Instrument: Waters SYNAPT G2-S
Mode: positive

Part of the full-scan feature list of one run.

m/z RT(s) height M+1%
352.258 612 1.6e2 -
556.455 612 1.3e2 -
343.266 612 4.6e2 27
184.880 612 4.5e2 -
126.964 612 3.5e2 -
397.276 612 2.8e2 -
218.152 612 2.5e2 -
338.343 612 2.4e2 -
100.503 612 1.8e2 -
305.210 612 1.7e2 -
115.973 612 1.4e2 -
165.986 613 3.8e2 -
241.885 613 3.8e2 -
213.107 613 2.3e2 -
413.277 613 1.9e2 -
265.141 613 1.9e2 -
233.112 613 1.2e2 -
249.145 613 2.6e2 -
170.091 613 2.0e2 -
173.090 613 1.4e2 -
355.270 613 1.1e2 -
179.102 614 3.4e2 -
163.070 614 3.3e2 -
284.295 614 2.1e2 -
159.113 614 1.6e2 -
353.197 614 1.5e2 -
347.184 614 1.4e2 -
112.959 614 2.7e2 -
277.177 614 2.6e2 -
92.960 614 2.3e2 -
149.054 614 2.3e2 -
191.101 614 2.2e2 -
114.964 614 2.1e2 -
245.078 614 1.9e2 -
197.913 614 1.6e2 -
383.213 614 1.6e2 -
338.346 614 1.5e2 -
337.207 614 1.4e2 -
311.146 615 3.9e2 -
325.214 615 3.5e2 -
163.143 615 3.1e2 -
413.145 615 3.0e2 -
297.218 615 2.8e2 -
233.074 615 2.5e2 -
135.110 615 2.3e2 -
94.958 615 2.0e2 -
414.275 615 1.2e2 -
429.248 615 2.6e2 -
339.160 615 2.2e2 -
195.134 615 1.7e2 -
351.261 616 4.7e2 -
233.149 616 2.8e2 -
133.095 616 2.6e2 -
116.969 616 2.5e2 -
161.126 616 2.4e2 -
197.123 616 2.3e2 -
203.102 616 2.2e2 -
627.240 616 2.2e2 -
219.133 616 2.0e2 -
243.080 616 1.9e2 -
381.256 616 1.8e2 -
97.985 616 1.8e2 -
381.180 616 1.6e2 -
251.159 616 1.2e2 -
291.194 617 2.4e2 -
308.208 617 2.3e2 -
199.176 617 2.0e2 -
358.177 617 2.0e2 -
285.094 617 1.9e2 -
172.127 617 1.8e2 -
307.132 620 3.8e2 -
297.169 620 2.8e2 -
214.139 620 2.0e2 -
104.063 620 1.8e2 -
453.216 620 1.5e2 -
110.065 620 1.4e2 -
199.144 622 3.5e2 -
352.255 622 2.6e2 -
253.176 622 2.2e2 -
323.185 622 2.0e2 -
247.166 622 1.5e2 -
243.881 623 3.4e2 -
137.035 623 3.0e2 -
319.189 623 1.6e2 -
521.309 623 1.6e2 -
231.172 624 3.0e2 -
163.141 624 2.8e2 -
181.103 624 2.5e2 -
235.164 624 2.5e2 -
158.149 624 2.0e2 -
165.065 624 1.6e2 -
167.136 624 1.4e2 -
366.964 624 4.4e2 -
255.152 624 2.9e2 -
223.166 624 2.6e2 -
351.161 624 2.2e2 -
151.105 624 2.1e2 -
153.122 624 1.4e2 -
299.110 624 1.0e2 -
477.182 626 4.4e2 -
